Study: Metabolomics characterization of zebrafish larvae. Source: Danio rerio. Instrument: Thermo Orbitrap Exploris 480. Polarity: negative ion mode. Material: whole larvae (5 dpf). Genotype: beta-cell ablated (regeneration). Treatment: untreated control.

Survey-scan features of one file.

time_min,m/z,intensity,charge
0.26,126.965,4.7e5,-
0.26,120.032,1.7e5,-
0.26,93.021,7.7e4,-
0.26,80.002,5.5e4,-
0.43,120.032,1.8e5,-
0.43,93.021,8.1e4,-
0.60,126.965,4.4e5,-
0.60,93.021,7.5e4,-
0.71,93.021,7.3e4,-
0.84,126.965,5.0e5,-
0.86,120.032,2.1e5,-
0.93,126.965,4.9e5,-
0.94,120.032,1.9e5,-
0.95,93.021,9.8e4,1
0.97,126.965,4.2e5,-
1.02,121.033,4.0e5,-
1.08,227.072,6.8e4,-
1.09,136.892,6.1e5,-
1.09,121.030,4.0e5,-
1.09,240.871,2.6e5,-
1.09,238.870,2.2e5,-
1.09,234.872,1.6e5,-
1.09,172.958,1.4e5,-
1.09,242.873,1.3e5,-
1.09,159.939,1.1e5,-
1.09,132.900,9.5e4,-
1.09,101.061,8.5e4,-
1.09,153.869,8.4e4,-
1.09,375.293,7.0e4,-
1.09,272.883,6.8e4,-
1.09,171.139,5.9e4,-
1.09,117.020,5.4e4,-
1.10,114.934,1.9e5,-
1.10,227.202,1.7e5,1
1.10,85.004,1.3e5,-
1.10,91.004,1.2e5,-
1.10,239.871,1.1e5,-
1.10,105.019,1.0e5,-
1.10,253.217,7.9e4,-
1.10,267.233,7.2e4,-
1.10,199.170,7.2e4,-
1.10,115.921,7.1e4,-
1.10,241.217,6.0e4,-
1.12,265.075,3.4e5,1
1.12,282.252,1.4e5,1
1.12,846.623,9.3e4,1
1.12,96.009,6.3e4,-
1.12,171.103,6.3e4,-
1.12,833.610,6.2e4,-
1.13,340.796,4.7e5,-
1.13,160.935,4.3e5,-
1.13,339.796,2.2e5,-
1.13,135.895,2.1e5,-
1.13,336.796,1.7e5,-
1.13,174.982,1.1e5,-
1.13,262.819,9.0e4,-
1.13,279.233,8.4e4,-
1.13,119.017,6.9e4,-
1.13,260.818,5.7e4,-
1.13,316.890,5.7e4,-
1.14,140.986,4.2e5,-
1.14,144.923,2.6e5,-
1.14,179.038,1.7e5,-
1.14,88.004,1.6e5,-
1.14,642.092,1.2e5,1
1.14,93.009,6.7e4,-
1.14,381.843,6.6e4,-
1.15,165.023,1.2e5,-
1.15,238.913,9.7e4,-
1.17,112.986,4.6e5,-
1.17,100.934,3.7e5,-
1.17,338.795,3.2e5,-
1.17,337.796,3.1e5,-
1.17,251.059,3.0e5,-
1.17,79.030,2.1e5,-
1.17,118.918,1.8e5,-
1.17,167.837,1.4e5,-
1.17,382.843,1.3e5,1
1.17,832.608,1.1e5,-
1.17,341.796,8.5e4,-
1.17,137.892,8.5e4,-
1.17,379.843,8.5e4,-
1.18,85.004,4.2e5,-
1.18,95.025,1.6e5,-
1.18,376.844,7.2e4,-
1.18,161.046,5.6e4,-
1.20,96.970,2.6e5,-
1.20,169.834,1.7e5,-
1.20,342.798,1.7e5,1
1.22,334.798,2.4e5,1
1.22,171.832,9.4e4,-
1.22,161.914,8.7e4,-
1.23,191.108,2.0e5,-
1.23,187.024,1.2e5,-
1.23,188.952,6.2e4,-
1.24,93.009,4.3e5,-
1.24,95.025,2.1e5,-
1.27,118.927,7.0e4,-
1.28,228.994,5.4e4,-
1.30,112.986,4.5e5,1
1.30,104.043,1.6e5,-
1.34,118.927,8.8e4,-
1.35,117.929,3.0e5,-
1.35,104.025,2.9e5,-
1.35,96.970,2.6e5,-
1.35,118.918,1.2e5,-
1.35,380.842,7.8e4,-
1.35,115.004,6.8e4,-
1.37,182.989,2.8e5,-
1.38,126.965,4.7e5,-
1.38,202.091,6.4e4,-
1.38,162.982,6.1e4,-
1.38,103.015,5.8e4,-
1.39,118.927,9.0e4,-
1.40,241.031,8.1e4,-
1.41,88.004,3.5e5,-
1.41,95.025,2.5e5,-
1.41,102.010,1.5e5,-
1.44,202.965,1.2e5,-
1.45,79.030,4.5e5,-
1.49,117.929,3.1e5,-
1.49,171.027,1.3e5,-
1.50,244.985,6.6e4,-
1.51,121.030,1.7e5,-
1.51,160.999,7.3e4,-
1.53,202.066,6.4e4,-
1.53,103.015,5.9e4,-
1.54,194.906,6.1e5,-
1.54,95.025,2.4e5,-
1.54,96.970,2.3e5,-
1.54,173.004,1.5e5,-
1.54,195.906,9.6e4,-
1.55,79.030,3.7e5,-
1.55,175.001,5.6e4,-
1.56,130.957,9.8e4,-
1.56,100.961,6.2e4,-
1.57,112.986,4.6e5,-
1.57,96.970,2.4e5,-
1.60,85.004,5.7e5,-
1.61,236.953,2.6e5,-
1.61,118.927,7.9e4,-
1.67,96.970,2.2e5,-
1.67,208.935,1.2e5,-
1.69,145.973,1.0e5,-
1.69,284.522,7.7e4,-
1.70,829.607,1.5e5,-
1.74,120.032,2.3e5,-
1.75,830.611,1.0e5,-
1.76,298.943,2.5e5,-
1.77,254.961,1.2e5,-
1.77,80.002,8.9e4,-
1.77,147.019,8.2e4,-
1.77,137.986,8.0e4,-
1.77,199.996,6.6e4,-
1.78,463.050,2.5e5,-
1.78,179.883,1.7e5,-
1.78,453.066,1.6e5,-
1.78,666.086,1.5e5,-
1.78,94.005,8.0e4,-
1.80,210.064,3.5e5,-
1.80,426.055,2.1e5,-
1.80,109.986,1.6e5,-
1.80,102.020,1.3e5,-
1.81,203.057,4.3e5,-
1.81,180.046,1.6e5,-
1.81,98.949,1.4e5,-
1.82,337.075,1.5e5,-
1.82,226.178,7.7e4,-
1.83,337.206,5.0e5,-
1.83,196.049,3.4e5,-
1.83,525.325,3.0e5,-
1.83,279.163,2.7e5,-
1.83,393.172,1.9e5,-
1.84,623.344,6.0e5,-
1.84,637.360,5.3e5,-
1.84,397.226,5.0e5,-
1.84,323.169,4.4e5,-
1.84,381.231,3.7e5,-
1.84,321.211,3.5e5,-
1.84,651.376,2.9e5,-
1.84,379.156,2.9e5,-
1.84,301.112,2.3e5,-
1.84,243.567,1.9e5,-
1.84,337.185,1.5e5,-
1.84,577.324,1.4e5,-
1.84,485.282,1.3e5,-
1.84,489.278,1.3e5,-
1.84,411.094,1.2e5,-
1.84,307.065,1.2e5,-
1.86,283.110,5.1e5,-
1.86,609.329,2.4e5,-
1.86,497.167,1.9e5,-
1.86,379.060,1.4e5,-
1.86,77.793,1.3e5,-
1.86,830.609,9.7e4,-
1.87,309.153,5.6e5,1
1.87,507.315,5.4e5,-
1.87,316.040,4.8e5,-
1.87,283.137,4.2e5,-
1.87,279.127,3.8e5,-
